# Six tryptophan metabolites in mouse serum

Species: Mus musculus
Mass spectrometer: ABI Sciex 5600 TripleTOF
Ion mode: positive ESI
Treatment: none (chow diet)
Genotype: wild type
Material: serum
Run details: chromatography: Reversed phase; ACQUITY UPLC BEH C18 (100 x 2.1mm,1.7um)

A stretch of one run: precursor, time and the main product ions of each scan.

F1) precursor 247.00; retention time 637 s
67.057;18
97.098;14
124.967;8
171.100;38
205.155;32
229.147;100

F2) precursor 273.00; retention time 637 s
255.176;100

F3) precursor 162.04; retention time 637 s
70.065;16
73.027;100
116.067;48
116.077;21

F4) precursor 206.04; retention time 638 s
73.028;100

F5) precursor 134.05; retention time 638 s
73.031;100

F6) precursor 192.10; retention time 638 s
72.937;100

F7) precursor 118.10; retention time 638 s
55.931;16
58.064;100
59.072;33
71.929;12
72.935;43

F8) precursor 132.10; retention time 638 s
55.937;40
62.925;100
71.928;92
72.935;46

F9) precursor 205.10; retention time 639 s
149.022;100

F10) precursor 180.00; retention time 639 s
180.102;100

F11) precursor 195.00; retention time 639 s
81.066;28
163.068;100

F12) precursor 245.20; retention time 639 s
84.961;11
122.971;19
128.979;6
140.990;10
153.007;14
156.976;16
157.981;21
227.023;100
227.190;21

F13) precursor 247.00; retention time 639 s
124.966;39
125.091;39
160.984;9
171.102;45
210.170;30
229.010;100
229.138;84

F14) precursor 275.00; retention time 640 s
55.053;61
67.053;20
69.069;43
79.053;29
81.069;25
83.084;49
91.053;10
93.069;11
97.100;63
101.095;4
107.084;35
111.079;6
117.068;5
125.094;100
135.079;25
143.105;15
153.090;24
171.100;96
189.111;9
221.152;27
239.163;31
257.173;76

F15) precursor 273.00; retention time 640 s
81.068;6
84.077;19
125.093;8
169.082;27
255.162;100

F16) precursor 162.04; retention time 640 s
57.933;10
70.065;13
73.028;100
116.068;35

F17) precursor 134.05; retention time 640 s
105.951;100

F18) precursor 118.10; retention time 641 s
55.933;18
58.065;100
59.074;38
59.931;4
71.929;25
72.936;42

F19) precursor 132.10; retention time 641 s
56.936;25
62.930;44
71.927;90
72.933;100
73.936;43
90.898;64

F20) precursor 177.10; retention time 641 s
56.968;23
59.930;6
65.043;12
66.987;12
69.071;6
77.039;40
79.053;3
80.996;14
91.056;11
100.968;8
110.976;8
119.015;8
121.035;17
131.081;30
135.010;18
139.006;72
149.026;32
153.021;100
159.006;19
165.024;15
165.034;5

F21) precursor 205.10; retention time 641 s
145.098;100
149.023;30
149.092;61

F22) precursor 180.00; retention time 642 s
77.038;100

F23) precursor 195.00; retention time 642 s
77.036;23
79.051;12
91.055;12
93.082;25
119.081;14
121.027;57
121.036;14
135.116;30
163.081;100
167.069;51
167.081;17
177.103;69
177.132;17

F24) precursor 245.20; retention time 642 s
67.055;31
83.087;23
84.958;40
98.973;38
122.968;14
122.985;7
140.993;100
153.018;8
156.977;56
158.989;71
170.996;49
199.035;70
209.043;27
227.014;56
227.027;9
227.059;71
227.105;56
227.184;75
230.114;9

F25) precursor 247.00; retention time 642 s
55.018;5
93.066;9
124.085;18
125.097;31
160.994;8
171.114;13
201.164;9
227.063;29
229.016;30
229.142;100
229.154;20
238.097;5

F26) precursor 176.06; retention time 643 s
90.050;100

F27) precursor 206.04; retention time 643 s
73.028;34
160.112;100
164.970;76

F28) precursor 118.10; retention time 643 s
55.933;19
56.943;7
58.065;100
59.072;25
71.928;20
71.937;5
72.936;74
76.934;4
89.940;20

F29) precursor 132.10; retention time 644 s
55.936;13
56.936;10
62.928;21
71.931;15
72.936;100
73.936;58
89.936;19
90.901;33
90.939;25
103.955;10

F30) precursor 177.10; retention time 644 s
55.934;4
56.963;9
56.972;13
65.037;24
72.937;53
91.059;11
94.906;34
121.035;39
121.059;19
139.002;21
149.022;100
149.113;21
153.027;22

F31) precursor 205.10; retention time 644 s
87.041;100
131.078;92
145.103;65
188.065;74

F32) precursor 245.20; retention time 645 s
97.063;5
128.057;12
156.978;53
209.167;100
218.129;16
227.059;8

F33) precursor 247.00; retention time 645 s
55.054;5
67.054;7
123.118;7
124.093;5
145.099;5
171.099;27
187.144;3
229.095;13
229.142;100

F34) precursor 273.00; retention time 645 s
123.079;16
133.102;34
166.081;57
178.074;39
227.113;44
227.120;100
229.128;45
255.221;47

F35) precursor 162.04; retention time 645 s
55.932;4
70.064;13
73.029;100
98.964;20
99.975;5
116.067;50
116.081;9
133.075;6

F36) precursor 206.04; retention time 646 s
73.028;17
77.041;51
164.906;100

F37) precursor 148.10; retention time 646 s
148.111;100

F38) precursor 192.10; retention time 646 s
150.910;100

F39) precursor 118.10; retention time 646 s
55.935;19
58.065;100
59.072;21
61.928;7
71.929;14
72.936;72
76.934;4
89.939;18
89.956;4

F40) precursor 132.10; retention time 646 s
55.933;42
56.937;20
62.930;34
62.983;26
71.927;29
71.933;11
72.934;100
73.938;57
89.939;25
90.904;60
100.932;27
113.955;63

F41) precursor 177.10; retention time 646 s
55.056;19
55.934;13
59.930;33
72.935;14
72.944;7
77.038;52
91.051;89
93.034;12
94.901;33
121.027;74
135.921;44
149.028;100
159.078;64

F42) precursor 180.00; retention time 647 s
96.085;100

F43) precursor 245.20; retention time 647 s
69.072;28
164.152;21
181.177;89
227.176;100

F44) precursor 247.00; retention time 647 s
72.080;4
91.053;7
125.097;7
171.102;20
179.936;7
201.133;7
229.140;100

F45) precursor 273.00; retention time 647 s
81.069;59
95.085;89
107.084;34
115.056;53
123.080;55
133.102;19
173.088;65
229.141;100

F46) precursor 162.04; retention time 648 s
70.067;18
73.028;100
99.969;7
116.070;31

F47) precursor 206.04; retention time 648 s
73.032;100
164.900;100

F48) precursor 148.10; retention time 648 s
132.077;100

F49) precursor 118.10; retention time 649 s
55.933;19
58.065;100
59.071;23
71.929;19
72.936;50
89.939;12

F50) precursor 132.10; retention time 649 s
55.934;33
62.928;43
71.929;24
72.936;100
73.935;10
73.940;57
89.938;27
100.928;6
113.953;73

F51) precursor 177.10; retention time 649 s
55.934;9
65.036;42
72.936;40
79.050;31
81.072;21
91.052;22
94.896;68
100.930;23
116.052;13
121.028;51
133.102;27
135.927;68
149.019;100

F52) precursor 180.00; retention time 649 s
69.071;19
123.078;100

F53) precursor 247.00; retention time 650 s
55.050;18
81.071;11
105.072;8
117.069;36
119.082;9
131.082;47
165.089;21
169.111;11
185.128;22
201.124;23
229.154;100

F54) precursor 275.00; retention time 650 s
55.053;7
67.053;5
69.069;18
79.053;6
81.069;6
83.085;5
93.069;9
95.084;6
97.064;10
97.100;4
107.085;9
125.094;6
135.116;39
145.101;4
153.126;25
163.111;6
171.101;12
181.121;4
199.132;45
221.155;7
239.163;4
257.173;100

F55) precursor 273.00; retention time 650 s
91.052;35
109.101;38
141.083;64
143.087;65
144.077;87
145.105;65
146.104;44
163.961;23
171.089;47
185.093;25
190.000;100
190.988;100
219.138;27

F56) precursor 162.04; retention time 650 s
70.064;9
73.028;92
77.038;4
90.042;6
98.961;6
116.070;100
133.058;10

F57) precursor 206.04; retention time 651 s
145.086;100

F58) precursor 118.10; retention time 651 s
55.933;13
58.065;100
59.073;27
71.928;9
72.937;34
76.931;3
89.941;6

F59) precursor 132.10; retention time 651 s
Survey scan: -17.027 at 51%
55.935;26
62.927;46
71.928;39
72.934;100
73.939;69
103.954;23
113.949;49

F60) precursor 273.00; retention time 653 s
67.052;18
107.091;46
129.073;100
142.076;79
188.995;91
190.987;91
227.096;66
230.028;67
